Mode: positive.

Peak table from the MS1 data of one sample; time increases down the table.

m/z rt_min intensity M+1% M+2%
622.605 15.48 1.5e2 - -
628.542 15.48 1.3e2 - -
598.506 15.48 1.1e2 - -
271.274 15.48 9.7e1 - -
513.512 15.48 9.3e1 - -
581.560 15.48 9.1e1 - -
638.634 15.48 7.9e1 - -
408.355 15.48 7.6e1 - -
645.600 15.48 6.0e1 - -
391.279 15.48 5.5e1 - -
433.341 15.48 5.5e1 - -
712.623 15.48 5.5e1 - -
444.353 15.48 4.2e1 - -
158.967 15.48 3.8e1 - -
619.421 15.48 3.7e1 - -
539.527 15.48 1.4e2 - -
642.576 15.48 9.8e1 - -
245.881 15.48 6.6e1 - -
629.566 15.48 5.9e1 - -
282.274 15.48 5.7e1 - -
555.455 15.48 5.5e1 - -
458.358 15.48 3.9e1 - -
420.356 15.48 3.8e1 - -
625.528 15.48 3.7e1 - -
336.294 15.48 3.6e1 - -
629.442 15.48 3.6e1 - -
571.469 15.49 1.1e2 - -
422.365 15.49 8.4e1 - -
555.561 15.49 7.5e1 - -
664.650 15.49 7.5e1 - -
611.613 15.49 5.3e1 - -
659.500 15.49 4.9e1 - -
575.400 15.49 3.8e1 - -
353.287 15.49 3.5e1 - -
616.562 15.50 1.3e2 - -
479.430 15.50 1.1e2 - -
626.547 15.50 8.7e1 - -
487.378 15.50 8.5e1 - -
599.518 15.50 8.2e1 - -
500.401 15.50 5.2e1 - -
429.312 15.50 4.4e1 - -
624.615 15.51 1.0e2 - -
529.435 15.51 9.4e1 - -
649.630 15.51 6.5e1 - -
596.496 15.51 6.1e1 - -
528.532 15.51 6.0e1 - -
501.407 15.51 5.7e1 - -
517.443 15.52 8.9e1 - -
623.610 15.52 8.3e1 - -
599.500 15.52 8.0e1 - -
746.552 15.52 6.5e1 - -
653.659 15.52 4.2e1 - -
659.616 15.52 4.0e1 - -
273.168 15.52 3.9e1 - -
714.550 15.52 3.8e1 - -
313.239 15.52 3.6e1 - -
542.437 15.53 1.1e2 - -
656.559 15.53 1.0e2 - -
426.404 15.53 6.2e1 - -
472.471 15.53 5.9e1 - -
486.395 15.53 5.7e1 - -
428.414 15.53 5.3e1 - -
677.647 15.53 5.1e1 - -
352.301 15.53 4.0e1 - -
476.413 15.53 1.2e2 - -
650.640 15.53 9.4e1 - -
624.533 15.53 5.3e1 - -
415.297 15.53 5.1e1 - -
673.620 15.53 5.1e1 - -
700.659 15.53 4.3e1 - -
533.351 15.53 3.5e1 - -
493.440 15.54 1.3e2 - -
660.613 15.54 1.1e2 - -
488.410 15.54 9.8e1 - -
498.386 15.54 9.6e1 - -
674.633 15.54 9.1e1 55 -
543.452 15.54 8.6e1 - -
541.542 15.54 8.4e1 - -
475.390 15.54 7.0e1 - -
380.319 15.54 6.1e1 - -
409.355 15.54 5.1e1 - -
834.600 15.54 3.5e1 - -
395.336 15.54 3.4e1 - -
502.425 15.55 1.2e2 - -
628.561 15.55 1.0e2 - -
605.558 15.55 9.7e1 - -
514.422 15.55 8.3e1 - -
100.013 15.55 7.9e1 - -
540.425 15.55 7.5e1 - -
461.375 15.55 6.9e1 - -
678.660 15.55 6.3e1 - -
659.605 15.55 6.1e1 - -
149.025 15.55 5.4e1 - -
412.376 15.55 5.0e1 - -
458.466 15.55 4.5e1 - -
644.470 15.55 4.0e1 - -
724.646 15.55 4.0e1 - -
730.540 15.55 3.9e1 - -
302.892 15.55 3.4e1 - -
519.461 15.56 1.3e2 - -
186.983 15.56 1.1e2 - -
621.602 15.56 9.3e1 - -
617.571 15.56 7.7e1 - -
654.587 15.56 7.4e1 - -
668.602 15.56 7.3e1 - -
141.959 15.56 6.7e1 - -
527.421 15.56 6.7e1 - -
486.493 15.56 6.2e1 - -
596.487 15.56 4.9e1 - -
291.249 15.56 4.6e1 - -
172.987 15.56 3.4e1 - -
582.577 15.57 1.5e2 - -
516.443 15.57 1.4e2 - -
686.630 15.57 6.6e1 - -
459.348 15.57 6.2e1 - -
103.958 15.57 4.7e1 - -
457.453 15.57 4.5e1 - -
441.419 15.57 4.0e1 - -
760.545 15.57 3.7e1 - -
600.520 15.58 1.5e2 - -
579.544 15.58 1.4e2 - -
630.578 15.58 1.2e2 - -
465.401 15.58 1.1e2 - -
505.449 15.58 1.0e2 - -
624.625 15.58 1.0e2 - -
453.403 15.58 8.0e1 - -
485.378 15.58 7.9e1 - -
421.341 15.58 5.9e1 - -
469.349 15.58 4.1e1 - -
472.365 15.58 3.8e1 - -
636.624 15.59 1.3e2 59 -
598.515 15.59 1.2e2 - -
644.586 15.59 1.1e2 - -
498.394 15.59 9.0e1 - -
746.547 15.59 8.4e1 - -
659.508 15.59 4.7e1 - -
515.515 15.59 3.8e1 - -
444.341 15.59 3.6e1 - -
612.533 15.59 1.3e2 - -
591.550 15.59 1.2e2 - -
503.427 15.59 7.4e1 - -
474.389 15.59 7.1e1 - -
641.561 15.59 6.6e1 - -
410.354 15.60 1.1e2 - -
531.458 15.60 1.1e2 - -
573.499 15.60 1.0e2 - -
603.551 15.60 9.7e1 - -
462.393 15.60 9.6e1 - -
568.471 15.60 8.4e1 - -
611.493 15.60 6.0e1 - -
471.362 15.60 4.4e1 - -
640.567 15.61 8.6e1 - -
645.595 15.61 7.8e1 - -
698.621 15.61 6.9e1 - -
447.347 15.61 6.8e1 - -
407.328 15.61 4.3e1 - -
414.387 15.61 3.7e1 - -
670.594 15.62 1.1e2 - -
529.418 15.62 1.0e2 - -
412.375 15.62 6.5e1 - -
494.795 15.62 4.6e1 - -
678.233 15.62 4.1e1 - -
707.472 15.62 3.9e1 - -
505.436 15.63 1.1e2 - -
619.578 15.63 1.0e2 - -
456.447 15.63 9.0e1 - -
357.253 15.63 7.2e1 - -
463.391 15.63 7.1e1 - -
500.412 15.63 6.9e1 - -
627.540 15.63 6.7e1 - -
528.541 15.63 6.1e1 - -
624.520 15.63 5.6e1 - -
427.385 15.63 5.3e1 - -
665.656 15.63 4.4e1 - -
454.424 15.64 1.4e2 - -
438.387 15.64 1.3e2 - -
423.353 15.64 9.9e1 - -
541.543 15.64 9.7e1 - -
335.280 15.64 9.4e1 - -
555.558 15.64 9.0e1 - -
658.610 15.64 8.6e1 - -
631.573 15.64 8.3e1 - -
245.878 15.64 6.8e1 - -
625.632 15.64 6.2e1 - -
489.330 15.64 5.8e1 - -
419.329 15.64 4.8e1 - -
393.311 15.64 4.7e1 - -
689.661 15.64 4.1e1 - -
653.546 15.64 3.6e1 - -
302.897 15.64 3.6e1 - -
497.472 15.64 1.4e2 - -
531.450 15.64 1.1e2 - -
513.404 15.64 6.6e1 - -
568.448 15.64 6.5e1 - -
371.275 15.64 4.3e1 - -
726.637 15.64 4.1e1 - -
669.584 15.64 4.0e1 - -
630.455 15.64 3.5e1 - -
452.409 15.65 1.5e2 - -
464.410 15.65 1.4e2 - -
650.629 15.65 1.3e2 - -
644.594 15.65 1.2e2 - -
635.616 15.65 7.8e1 - -
647.610 15.65 7.7e1 - -
439.393 15.65 7.6e1 - -
458.457 15.65 4.7e1 - -
101.507 15.65 4.5e1 - -
431.325 15.65 4.1e1 - -
494.805 15.65 3.9e1 - -
351.266 15.65 3.7e1 - -
516.442 15.66 1.4e2 - -
467.426 15.66 1.1e2 - -
626.565 15.66 1.0e2 - -
631.585 15.66 8.5e1 - -
282.278 15.66 5.6e1 - -
696.618 15.66 4.8e1 - -
409.353 15.66 4.8e1 - -
352.297 15.66 3.5e1 - -
530.457 15.67 1.5e2 - -
186.980 15.67 1.2e2 - -
445.325 15.67 1.0e2 - -
621.594 15.67 9.5e1 - -
638.640 15.67 8.1e1 - -
411.352 15.67 7.9e1 - -
433.344 15.67 5.8e1 - -
700.648 15.67 5.7e1 - -
661.626 15.67 5.5e1 - -
165.992 15.67 3.8e1 - -
338.337 15.68 1.5e2 26 -
454.429 15.68 1.3e2 - -
626.553 15.68 9.9e1 - -
491.428 15.68 9.5e1 - -
454.361 15.68 9.1e1 - -
447.356 15.68 8.3e1 - -
473.361 15.68 8.2e1 - -
448.380 15.68 8.0e1 - -
366.315 15.68 7.8e1 - -
471.460 15.68 6.6e1 - -
514.525 15.68 6.1e1 - -
397.338 15.68 6.0e1 - -
428.416 15.68 5.7e1 - -
687.644 15.68 4.5e1 - -
102.092 15.68 3.9e1 - -
747.539 15.68 3.8e1 - -
392.311 15.68 3.7e1 - -
791.575 15.68 3.5e1 - -
628.558 15.69 1.2e2 - -
513.505 15.69 9.4e1 - -
146.984 15.69 6.6e1 - -
384.344 15.69 6.2e1 - -
587.520 15.69 1.1e2 - -
617.563 15.69 1.0e2 - -
633.597 15.69 9.5e1 - -
477.408 15.69 9.0e1 - -
486.494 15.69 6.9e1 - -
472.471 15.69 5.9e1 - -
407.333 15.69 5.7e1 - -
760.548 15.69 4.4e1 - -
368.304 15.69 3.7e1 - -
686.173 15.69 3.4e1 - -
669.286 15.70 7.3e1 - -
443.325 15.70 6.6e1 - -
409.346 15.70 5.7e1 - -
377.303 15.70 5.5e1 - -
429.310 15.70 5.2e1 - -
660.484 15.70 4.5e1 - -
670.274 15.70 3.6e1 - -
656.585 15.71 9.9e1 - -
557.473 15.71 9.2e1 - -
629.553 15.71 8.0e1 - -
379.302 15.71 7.4e1 - -
712.623 15.71 6.0e1 - -
142.990 15.71 5.1e1 - -
716.676 15.71 5.1e1 - -
541.535 15.72 1.2e2 - -
483.463 15.72 1.0e2 - -
540.429 15.72 7.9e1 - -
408.356 15.72 7.5e1 - -
568.459 15.72 7.3e1 - -
597.598 15.72 6.8e1 - -
598.615 15.72 5.4e1 - -
673.621 15.72 5.1e1 - -
685.612 15.72 4.6e1 - -
744.552 15.72 4.0e1 - -
691.673 15.72 4.0e1 - -
182.968 15.73 1.3e2 - -
467.419 15.73 1.1e2 - -
401.283 15.73 1.0e2 - -
499.489 15.73 9.5e1 - -
391.281 15.73 8.5e1 - -
541.428 15.73 5.1e1 - -
145.955 15.73 5.0e1 - -
149.027 15.73 4.8e1 - -
502.428 15.74 1.2e2 - -
609.592 15.74 1.0e2 - -
688.653 15.74 7.9e1 - -
639.651 15.74 5.2e1 - -
575.389 15.74 4.4e1 - -
490.425 15.75 1.5e2 - -
573.499 15.75 1.2e2 - -
479.422 15.75 1.1e2 - -
645.592 15.75 8.1e1 - -
455.426 15.75 6.8e1 - -
638.543 15.75 6.7e1 - -
569.461 15.75 6.3e1 - -
419.322 15.75 5.0e1 - -
102.086 15.75 4.7e1 - -
678.235 15.75 4.5e1 - -
596.597 15.75 1.4e2 - -
497.471 15.75 1.4e2 - -
610.606 15.75 1.4e2 52 -
589.536 15.75 1.3e2 - -
599.506 15.75 1.1e2 - -
453.409 15.75 9.6e1 - -
672.625 15.75 8.7e1 - -
542.545 15.75 7.5e1 - -
145.959 15.75 6.6e1 - -
661.631 15.75 6.6e1 - -
692.680 15.75 5.7e1 - -
458.368 15.75 3.6e1 - -
667.680 15.75 3.5e1 - -
494.791 15.75 3.5e1 - -
585.497 15.76 9.2e1 - -
437.370 15.76 7.9e1 - -
411.356 15.76 7.9e1 - -
446.351 15.76 7.0e1 - -
627.565 15.76 6.7e1 - -
659.508 15.76 6.2e1 - -
245.882 15.76 5.2e1 - -
429.318 15.76 4.4e1 - -
724.641 15.76 4.4e1 - -
457.446 15.76 3.7e1 - -
493.439 15.77 1.4e2 - -
662.641 15.77 1.2e2 - -
640.571 15.77 1.1e2 - -
469.436 15.77 9.8e1 - -
512.392 15.77 8.8e1 - -
678.658 15.77 8.4e1 - -
459.340 15.77 7.5e1 - -
486.488 15.77 7.4e1 - -
412.376 15.77 5.2e1 - -
291.255 15.77 5.1e1 - -
680.688 15.77 4.5e1 - -
530.462 15.78 1.3e2 - -
516.439 15.78 1.2e2 - -
475.385 15.78 8.7e1 - -
515.416 15.78 8.4e1 - -
474.388 15.78 7.4e1 - -
556.566 15.78 7.1e1 - -
625.632 15.78 6.8e1 - -
671.592 15.78 6.1e1 - -
394.334 15.78 5.1e1 - -
667.543 15.78 4.7e1 - -
395.340 15.78 4.0e1 - -
414.396 15.78 3.8e1 - -
405.335 15.78 3.7e1 - -
519.462 15.79 1.2e2 - -
601.529 15.79 1.2e2 - -
619.582 15.79 1.2e2 - -
621.588 15.79 1.1e2 - -
451.381 15.79 1.0e2 - -
186.984 15.79 9.6e1 - -
488.397 15.79 9.3e1 - -
652.648 15.79 8.9e1 - -
421.343 15.79 8.7e1 - -
463.391 15.79 8.3e1 - -
596.497 15.79 7.3e1 - -
696.609 15.79 6.4e1 - -
712.634 15.79 6.3e1 - -
677.659 15.79 6.1e1 - -
442.432 15.79 6.1e1 - -
701.631 15.79 5.7e1 - -
472.479 15.79 5.2e1 - -
393.216 15.79 4.1e1 - -
610.174 15.79 3.7e1 - -
571.469 15.80 1.3e2 - -
541.537 15.80 1.3e2 - -
660.623 15.80 1.3e2 - -
493.447 15.80 1.2e2 - -
658.604 15.80 1.1e2 - -
626.547 15.80 1.1e2 - -
449.373 15.80 8.8e1 - -
391.288 15.80 8.6e1 - -
474.395 15.80 7.8e1 - -
612.636 15.80 3.8e1 - -
526.418 15.80 1.4e2 - -
424.366 15.80 1.4e2 - -
450.396 15.80 1.2e2 - -
423.347 15.80 1.1e2 - -
672.605 15.80 1.1e2 - -
517.437 15.80 1.1e2 - -
469.447 15.80 8.8e1 - -
647.604 15.80 8.6e1 - -
411.350 15.80 8.3e1 - -
663.639 15.80 7.1e1 - -
273.169 15.80 5.0e1 - -
392.306 15.80 4.1e1 - -
788.595 15.80 3.9e1 - -
406.924 15.81 1.6e2 33 -
598.516 15.81 1.5e2 - -
